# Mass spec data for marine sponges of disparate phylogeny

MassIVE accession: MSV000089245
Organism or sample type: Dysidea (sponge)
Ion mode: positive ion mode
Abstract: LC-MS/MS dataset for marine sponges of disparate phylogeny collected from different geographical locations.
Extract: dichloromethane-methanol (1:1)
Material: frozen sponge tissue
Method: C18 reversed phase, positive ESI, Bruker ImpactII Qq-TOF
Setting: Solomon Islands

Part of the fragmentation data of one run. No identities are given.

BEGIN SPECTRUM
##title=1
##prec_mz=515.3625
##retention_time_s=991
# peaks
143.026 : 8
179.002 : 20
180.999 : 7
206.997 : 15
242.189 : 28
242.974 : 33
244.971 : 18
286.179 : 100
287.183 : 18
515.362 : 36
END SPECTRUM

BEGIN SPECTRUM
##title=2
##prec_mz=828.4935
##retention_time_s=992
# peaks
184.073 : 26
185.076 : 1
826.479 : 6
828.493 : 100
END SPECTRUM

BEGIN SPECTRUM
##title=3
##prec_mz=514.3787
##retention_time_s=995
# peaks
143.025 : 21
179.002 : 44
180.999 : 15
206.997 : 32
242.189 : 16
242.974 : 100
244.971 : 50
286.179 : 52
487.368 : 39
514.379 : 64
END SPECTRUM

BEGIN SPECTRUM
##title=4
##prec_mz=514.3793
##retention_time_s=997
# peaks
143.025 : 13
179.003 : 27
206.997 : 22
242.190 : 16
242.973 : 56
244.971 : 28
286.180 : 100
287.183 : 16
487.368 : 20
514.379 : 26
END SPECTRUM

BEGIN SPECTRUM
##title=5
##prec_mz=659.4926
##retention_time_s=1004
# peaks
412.300 : 2
491.343 : 2
497.352 : 2
523.367 : 14
524.373 : 8
525.377 : 2
627.466 : 3
628.470 : 2
657.477 : 1
659.492 : 100
END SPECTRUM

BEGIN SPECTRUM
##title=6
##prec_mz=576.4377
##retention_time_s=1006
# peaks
273.146 : 13
421.368 : 10
435.382 : 5
437.279 : 7
573.404 : 78
574.408 : 43
576.438 : 100
END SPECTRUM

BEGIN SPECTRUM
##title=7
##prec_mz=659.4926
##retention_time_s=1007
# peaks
412.299 : 2
444.326 : 1
491.342 : 2
497.352 : 2
523.368 : 13
524.372 : 7
525.377 : 2
627.467 : 4
628.470 : 2
659.492 : 100
END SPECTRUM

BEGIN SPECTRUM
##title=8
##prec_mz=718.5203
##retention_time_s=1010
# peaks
103.051 : 12
149.055 : 100
238.216 : 20
266.211 : 21
274.237 : 12
284.221 : 32
302.232 : 16
570.472 : 70
571.476 : 24
718.516 : 16
END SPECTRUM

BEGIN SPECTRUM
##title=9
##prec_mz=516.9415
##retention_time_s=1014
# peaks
143.026 : 33
163.086 : 15
179.002 : 51
180.999 : 28
206.997 : 43
208.994 : 21
242.973 : 100
244.971 : 75
299.211 : 33
515.327 : 14
END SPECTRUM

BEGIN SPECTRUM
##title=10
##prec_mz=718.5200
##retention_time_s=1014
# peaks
103.050 : 12
149.055 : 100
238.216 : 19
266.211 : 21
284.222 : 33
302.232 : 17
501.310 : 27
570.473 : 74
571.477 : 26
718.521 : 19
END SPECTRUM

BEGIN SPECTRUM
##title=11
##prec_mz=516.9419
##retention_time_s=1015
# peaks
179.002 : 41
181.000 : 19
206.997 : 43
208.994 : 21
242.974 : 100
244.971 : 76
299.212 : 34
514.379 : 26
515.325 : 14
516.943 : 27
END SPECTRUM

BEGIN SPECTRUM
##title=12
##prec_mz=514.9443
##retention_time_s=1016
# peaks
143.025 : 10
179.002 : 41
180.999 : 15
206.997 : 50
208.994 : 13
242.973 : 100
244.971 : 48
299.212 : 31
486.384 : 14
514.946 : 16
END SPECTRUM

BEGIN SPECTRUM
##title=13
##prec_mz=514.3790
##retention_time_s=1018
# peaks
143.025 : 17
179.002 : 33
180.999 : 10
206.997 : 29
208.994 : 8
242.974 : 100
244.971 : 50
299.215 : 6
494.327 : 10
514.380 : 27
END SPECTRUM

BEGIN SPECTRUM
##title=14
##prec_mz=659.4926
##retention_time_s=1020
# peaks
412.300 : 3
444.326 : 1
491.342 : 2
497.352 : 2
523.368 : 16
524.373 : 9
525.377 : 2
627.467 : 5
628.470 : 3
659.493 : 100
END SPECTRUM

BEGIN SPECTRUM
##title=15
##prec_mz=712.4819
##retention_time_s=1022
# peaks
668.493 : 4
710.468 : 4
712.483 : 100
END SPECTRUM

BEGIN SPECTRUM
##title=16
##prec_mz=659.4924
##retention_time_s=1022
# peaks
412.299 : 2
444.326 : 1
491.341 : 2
497.352 : 2
523.367 : 15
524.372 : 9
525.376 : 2
627.467 : 5
628.470 : 3
659.493 : 100
END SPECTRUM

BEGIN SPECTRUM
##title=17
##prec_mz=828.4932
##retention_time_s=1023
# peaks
184.073 : 39
185.076 : 2
826.481 : 3
828.494 : 100
END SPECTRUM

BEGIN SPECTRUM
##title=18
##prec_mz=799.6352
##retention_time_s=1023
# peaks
125.000 : 2
137.132 : 4
184.073 : 86
185.076 : 4
190.050 : 3
326.175 : 100
327.178 : 21
462.300 : 58
463.303 : 19
464.306 : 3
END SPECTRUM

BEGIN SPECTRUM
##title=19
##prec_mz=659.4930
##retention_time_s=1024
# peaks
412.300 : 2
444.326 : 1
491.342 : 2
497.352 : 2
523.368 : 16
524.373 : 9
525.377 : 2
627.467 : 5
628.471 : 3
659.494 : 100
END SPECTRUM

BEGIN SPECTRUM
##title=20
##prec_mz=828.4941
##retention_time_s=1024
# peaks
184.073 : 45
185.076 : 3
795.436 : 2
812.576 : 2
826.480 : 3
828.495 : 100
END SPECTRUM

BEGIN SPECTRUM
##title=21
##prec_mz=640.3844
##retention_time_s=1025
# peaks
173.096 : 7
175.075 : 8
213.127 : 12
215.143 : 10
231.137 : 61
232.141 : 11
291.159 : 13
332.222 : 100
333.225 : 21
350.232 : 22
END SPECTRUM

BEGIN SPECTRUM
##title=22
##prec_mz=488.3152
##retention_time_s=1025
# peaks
107.085 : 1
299.188 : 2
352.227 : 2
458.270 : 1
473.295 : 2
486.392 : 4
488.315 : 100
END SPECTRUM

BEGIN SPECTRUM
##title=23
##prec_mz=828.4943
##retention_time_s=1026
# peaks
124.999 : 2
184.073 : 51
185.076 : 3
795.434 : 2
812.578 : 3
813.582 : 2
826.479 : 2
826.553 : 2
828.493 : 100
END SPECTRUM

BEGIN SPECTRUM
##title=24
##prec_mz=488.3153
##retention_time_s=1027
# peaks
485.382 : 2
486.392 : 7
488.315 : 100
END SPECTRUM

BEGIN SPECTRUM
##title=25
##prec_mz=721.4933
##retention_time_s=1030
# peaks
135.116 : 7
149.055 : 8
184.073 : 14
206.997 : 4
244.970 : 6
570.472 : 5
657.441 : 4
689.467 : 5
690.474 : 4
721.493 : 100
END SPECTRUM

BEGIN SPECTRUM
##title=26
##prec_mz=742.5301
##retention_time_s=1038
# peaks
86.097 : 3
125.000 : 4
168.078 : 4
184.073 : 100
185.076 : 7
353.304 : 7
698.541 : 8
699.544 : 5
740.522 : 19
742.530 : 50
END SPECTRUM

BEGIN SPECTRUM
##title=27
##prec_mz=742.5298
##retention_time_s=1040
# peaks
135.116 : 5
168.078 : 7
184.073 : 100
185.076 : 5
353.305 : 9
392.293 : 5
698.541 : 11
699.544 : 5
740.520 : 15
742.530 : 66
END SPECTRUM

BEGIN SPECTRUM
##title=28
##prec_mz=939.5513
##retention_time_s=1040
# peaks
556.195 : 100
557.197 : 47
558.196 : 21
559.198 : 6
569.203 : 7
574.205 : 9
629.224 : 61
630.226 : 33
631.225 : 15
939.547 : 52
END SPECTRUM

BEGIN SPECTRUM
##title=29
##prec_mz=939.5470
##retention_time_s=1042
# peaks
556.195 : 100
557.198 : 49
558.197 : 23
559.199 : 5
569.204 : 7
574.206 : 10
629.224 : 64
630.227 : 32
631.227 : 15
939.547 : 54
END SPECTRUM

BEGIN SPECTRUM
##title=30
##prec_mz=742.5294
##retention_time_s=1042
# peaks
135.117 : 6
168.079 : 7
184.073 : 100
185.076 : 8
353.305 : 10
392.293 : 6
698.541 : 10
699.545 : 5
740.519 : 11
742.530 : 52
END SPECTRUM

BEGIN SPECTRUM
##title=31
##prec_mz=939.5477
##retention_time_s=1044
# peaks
556.195 : 100
557.198 : 47
558.197 : 21
559.199 : 5
569.204 : 6
574.206 : 9
629.225 : 60
630.227 : 32
631.226 : 16
939.548 : 49
END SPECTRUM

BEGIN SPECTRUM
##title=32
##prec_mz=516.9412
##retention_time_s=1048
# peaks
143.025 : 22
179.002 : 39
180.999 : 29
206.997 : 34
208.995 : 19
242.974 : 100
244.971 : 73
246.968 : 11
515.419 : 9
516.942 : 13
END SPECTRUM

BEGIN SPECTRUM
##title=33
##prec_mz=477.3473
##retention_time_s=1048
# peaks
135.117 : 4
161.132 : 5
311.210 : 3
401.294 : 7
427.311 : 5
445.320 : 100
446.324 : 31
447.326 : 4
475.332 : 15
477.342 : 3
END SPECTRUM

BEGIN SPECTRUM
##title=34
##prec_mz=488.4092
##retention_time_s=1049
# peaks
173.134 : 11
299.187 : 12
470.305 : 18
486.393 : 15
488.410 : 100
END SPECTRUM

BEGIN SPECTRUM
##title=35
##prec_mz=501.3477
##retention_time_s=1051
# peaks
140.071 : 5
173.132 : 6
499.332 : 8
501.348 : 100
END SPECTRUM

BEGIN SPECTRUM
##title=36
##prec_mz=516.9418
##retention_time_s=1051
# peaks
143.026 : 23
179.002 : 47
180.999 : 24
206.997 : 36
208.994 : 24
242.974 : 100
244.970 : 83
246.968 : 11
515.420 : 24
516.941 : 12
END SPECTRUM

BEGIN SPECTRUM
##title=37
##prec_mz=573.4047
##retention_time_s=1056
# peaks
163.050 : 8
184.074 : 5
571.388 : 19
573.404 : 100
END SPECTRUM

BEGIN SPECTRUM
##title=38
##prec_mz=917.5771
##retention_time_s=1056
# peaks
503.244 : 11
521.254 : 8
552.272 : 15
565.243 : 21
579.260 : 58
580.265 : 31
607.254 : 24
639.281 : 53
640.284 : 22
917.577 : 100
END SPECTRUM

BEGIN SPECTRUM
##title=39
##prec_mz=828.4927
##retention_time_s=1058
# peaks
86.096 : 2
184.073 : 62
185.076 : 5
826.477 : 2
826.570 : 5
828.494 : 100
END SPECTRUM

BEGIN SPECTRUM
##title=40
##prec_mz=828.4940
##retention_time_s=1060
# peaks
125.000 : 2
184.073 : 62
185.076 : 4
826.483 : 2
826.556 : 4
828.494 : 100
END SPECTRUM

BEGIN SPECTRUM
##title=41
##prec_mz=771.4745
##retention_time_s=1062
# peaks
86.097 : 2
125.000 : 3
184.073 : 100
185.076 : 4
768.546 : 3
769.548 : 3
771.474 : 24
END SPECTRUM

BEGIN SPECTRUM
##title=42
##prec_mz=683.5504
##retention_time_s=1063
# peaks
184.073 : 1
475.331 : 1
477.347 : 2
683.551 : 100
END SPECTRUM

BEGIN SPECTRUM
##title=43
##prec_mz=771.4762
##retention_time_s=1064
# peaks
86.097 : 2
125.000 : 2
184.073 : 100
185.076 : 4
768.544 : 4
769.547 : 3
771.473 : 27
END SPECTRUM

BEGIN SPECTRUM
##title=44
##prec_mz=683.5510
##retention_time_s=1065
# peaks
683.550 : 100
END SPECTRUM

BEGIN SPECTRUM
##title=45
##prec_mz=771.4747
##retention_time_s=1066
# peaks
86.097 : 3
125.000 : 2
184.073 : 100
185.076 : 4
313.273 : 14
314.278 : 3
768.546 : 4
769.549 : 3
771.474 : 24
END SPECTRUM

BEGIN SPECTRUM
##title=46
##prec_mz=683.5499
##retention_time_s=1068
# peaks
683.551 : 100
END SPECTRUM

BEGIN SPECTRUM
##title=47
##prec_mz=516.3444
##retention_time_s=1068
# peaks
143.026 : 14
171.021 : 5
179.002 : 28
180.999 : 16
206.997 : 20
208.994 : 10
242.974 : 55
244.971 : 45
246.968 : 8
516.345 : 100
END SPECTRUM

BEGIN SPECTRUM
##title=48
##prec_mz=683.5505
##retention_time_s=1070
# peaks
665.539 : 1
683.551 : 100
END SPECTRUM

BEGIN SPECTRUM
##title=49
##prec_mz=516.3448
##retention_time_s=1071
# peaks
143.026 : 17
179.002 : 42
181.000 : 22
206.997 : 53
208.994 : 21
236.237 : 21
242.974 : 100
244.971 : 89
287.212 : 21
516.345 : 62
END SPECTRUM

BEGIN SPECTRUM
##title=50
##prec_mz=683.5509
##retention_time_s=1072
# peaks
665.541 : 1
666.544 : 1
683.550 : 100
END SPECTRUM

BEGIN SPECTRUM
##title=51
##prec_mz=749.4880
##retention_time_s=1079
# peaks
107.086 : 5
125.000 : 3
135.117 : 23
184.073 : 100
185.076 : 3
583.353 : 6
717.462 : 8
718.467 : 4
747.472 : 5
749.489 : 27
END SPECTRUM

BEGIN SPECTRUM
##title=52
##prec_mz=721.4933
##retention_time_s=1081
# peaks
184.073 : 8
221.154 : 5
547.317 : 22
548.321 : 7
657.441 : 13
658.445 : 6
718.466 : 5
719.432 : 5
719.479 : 29
721.493 : 100
END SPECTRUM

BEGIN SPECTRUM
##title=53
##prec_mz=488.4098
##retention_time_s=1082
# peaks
121.101 : 5
173.132 : 7
467.406 : 12
468.409 : 5
488.409 : 100
END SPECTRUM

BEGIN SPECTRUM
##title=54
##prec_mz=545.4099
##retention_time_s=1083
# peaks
135.116 : 3
273.158 : 3
409.284 : 12
410.288 : 3
545.410 : 100
END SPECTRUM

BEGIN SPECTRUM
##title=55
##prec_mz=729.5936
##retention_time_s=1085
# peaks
104.107 : 4
132.101 : 2
184.074 : 4
726.495 : 3
727.495 : 1
729.593 : 100
END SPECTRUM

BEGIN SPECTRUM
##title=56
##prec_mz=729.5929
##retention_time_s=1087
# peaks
104.107 : 3
132.102 : 1
184.073 : 4
306.170 : 2
726.560 : 1
727.574 : 1
729.593 : 100
END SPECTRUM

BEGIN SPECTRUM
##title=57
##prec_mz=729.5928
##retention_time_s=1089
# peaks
184.074 : 3
306.170 : 5
726.563 : 3
729.593 : 100
END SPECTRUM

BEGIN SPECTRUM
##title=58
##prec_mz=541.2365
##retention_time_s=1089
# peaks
132.974 : 34
183.998 : 45
185.995 : 17
255.952 : 97
257.949 : 100
259.945 : 30
272.978 : 15
274.975 : 15
539.238 : 75
541.237 : 79
END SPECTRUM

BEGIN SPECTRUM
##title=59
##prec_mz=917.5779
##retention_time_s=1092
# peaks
503.243 : 11
521.254 : 9
552.273 : 17
565.244 : 24
579.260 : 61
580.264 : 33
607.254 : 24
639.281 : 60
640.284 : 24
917.578 : 100
END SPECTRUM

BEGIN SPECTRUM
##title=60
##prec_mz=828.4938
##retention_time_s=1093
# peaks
184.073 : 92
825.656 : 5
826.556 : 5
828.495 : 100
END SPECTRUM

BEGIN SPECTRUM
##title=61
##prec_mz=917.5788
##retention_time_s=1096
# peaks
503.244 : 10
552.273 : 17
565.245 : 24
566.249 : 9
579.260 : 57
580.265 : 29
607.255 : 24
639.281 : 58
640.284 : 23
917.578 : 100
END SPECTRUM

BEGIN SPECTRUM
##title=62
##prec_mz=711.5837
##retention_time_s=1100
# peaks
708.482 : 3
711.583 : 100
END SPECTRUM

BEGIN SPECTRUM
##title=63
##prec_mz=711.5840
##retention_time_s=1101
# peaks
708.478 : 5
709.576 : 3
711.583 : 100
END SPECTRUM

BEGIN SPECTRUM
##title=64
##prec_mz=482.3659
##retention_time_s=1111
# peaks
373.264 : 7
467.343 : 95
468.346 : 33
469.348 : 7
482.365 : 100
END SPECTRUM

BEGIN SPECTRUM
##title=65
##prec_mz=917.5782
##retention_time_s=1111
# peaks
503.244 : 15
552.273 : 20
565.245 : 25
579.261 : 59
580.265 : 31
607.255 : 27
608.256 : 12
639.282 : 53
640.284 : 21
917.579 : 100
END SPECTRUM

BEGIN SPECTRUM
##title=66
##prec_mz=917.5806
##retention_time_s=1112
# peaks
503.245 : 12
521.255 : 10
552.273 : 17
565.244 : 26
579.261 : 58
580.265 : 29
607.256 : 27
639.282 : 47
640.286 : 21
917.579 : 100
END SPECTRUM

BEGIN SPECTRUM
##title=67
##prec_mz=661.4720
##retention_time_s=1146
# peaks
279.186 : 7
307.181 : 32
308.184 : 7
321.196 : 7
457.321 : 3
467.306 : 3
485.317 : 100
486.321 : 33
487.323 : 5
661.473 : 24
END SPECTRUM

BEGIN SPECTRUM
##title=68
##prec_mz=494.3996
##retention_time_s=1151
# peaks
95.086 : 7
157.102 : 5
173.132 : 21
464.388 : 7
494.399 : 100
END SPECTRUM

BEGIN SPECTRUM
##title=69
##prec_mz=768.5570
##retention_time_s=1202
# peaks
184.073 : 100
185.076 : 4
543.323 : 8
544.329 : 5
731.478 : 21
732.483 : 13
768.554 : 18
END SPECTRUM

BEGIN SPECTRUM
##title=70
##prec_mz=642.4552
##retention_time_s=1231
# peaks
187.148 : 11
331.180 : 7
423.279 : 6
451.274 : 11
465.291 : 10
466.297 : 9
467.306 : 8
507.338 : 8
627.432 : 8
642.455 : 100
END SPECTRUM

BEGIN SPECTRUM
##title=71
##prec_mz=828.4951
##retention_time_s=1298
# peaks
184.073 : 100
185.076 : 7
824.654 : 5
825.658 : 5
828.495 : 66
END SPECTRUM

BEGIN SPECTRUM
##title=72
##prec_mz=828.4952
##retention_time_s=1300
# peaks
125.000 : 4
184.073 : 100
185.076 : 5
824.651 : 5
825.656 : 4
828.495 : 79
END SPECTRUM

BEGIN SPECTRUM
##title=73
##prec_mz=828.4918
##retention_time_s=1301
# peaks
86.096 : 4
184.073 : 100
185.076 : 7
824.649 : 4
825.654 : 4
828.494 : 88
END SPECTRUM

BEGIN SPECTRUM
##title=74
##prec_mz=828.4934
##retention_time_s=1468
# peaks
184.073 : 34
828.494 : 100
END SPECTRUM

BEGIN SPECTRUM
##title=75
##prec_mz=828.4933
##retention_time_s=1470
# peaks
184.073 : 30
185.075 : 2
824.652 : 2
825.652 : 2
828.493 : 100
END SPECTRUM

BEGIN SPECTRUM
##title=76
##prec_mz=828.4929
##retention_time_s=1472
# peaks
184.073 : 24
185.076 : 2
784.504 : 1
824.652 : 1
825.652 : 1
826.475 : 1
828.492 : 100
END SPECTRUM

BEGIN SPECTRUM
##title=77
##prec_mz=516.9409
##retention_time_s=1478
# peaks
143.025 : 34
171.020 : 9
179.002 : 64
180.999 : 33
206.997 : 48
208.994 : 24
242.973 : 100
244.970 : 76
246.967 : 14
516.941 : 12
END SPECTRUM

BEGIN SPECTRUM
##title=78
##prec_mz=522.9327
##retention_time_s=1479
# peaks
143.025 : 19
145.023 : 17
179.002 : 17
180.998 : 60
182.996 : 18
208.994 : 39
244.970 : 96
245.974 : 19
246.968 : 100
520.936 : 18
END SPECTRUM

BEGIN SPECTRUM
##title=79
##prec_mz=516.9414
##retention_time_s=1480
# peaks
143.025 : 30
171.020 : 11
179.002 : 65
180.999 : 32
206.997 : 48
208.993 : 23
242.973 : 100
244.971 : 72
246.968 : 12
516.940 : 12
END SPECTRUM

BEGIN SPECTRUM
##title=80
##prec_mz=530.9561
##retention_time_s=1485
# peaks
143.025 : 27
179.002 : 50
180.999 : 26
201.994 : 15
206.997 : 42
208.994 : 21
242.973 : 100
244.970 : 76
286.993 : 31
288.990 : 26
END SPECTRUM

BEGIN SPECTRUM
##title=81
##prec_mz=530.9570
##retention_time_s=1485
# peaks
143.025 : 24
179.002 : 56
180.999 : 28
206.997 : 40
208.994 : 17
242.973 : 100
244.970 : 72
246.968 : 17
286.993 : 29
288.990 : 26
END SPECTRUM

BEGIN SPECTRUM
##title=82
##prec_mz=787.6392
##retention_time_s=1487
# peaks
86.096 : 3
124.999 : 4
184.072 : 100
185.076 : 13
186.077 : 4
783.572 : 7
784.574 : 10
785.578 : 3
787.639 : 2
END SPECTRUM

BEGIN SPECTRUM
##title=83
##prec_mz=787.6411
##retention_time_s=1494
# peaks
86.096 : 3
124.999 : 4
184.072 : 100
185.076 : 14
186.077 : 4
783.571 : 7
784.574 : 11
785.577 : 3
787.639 : 2
END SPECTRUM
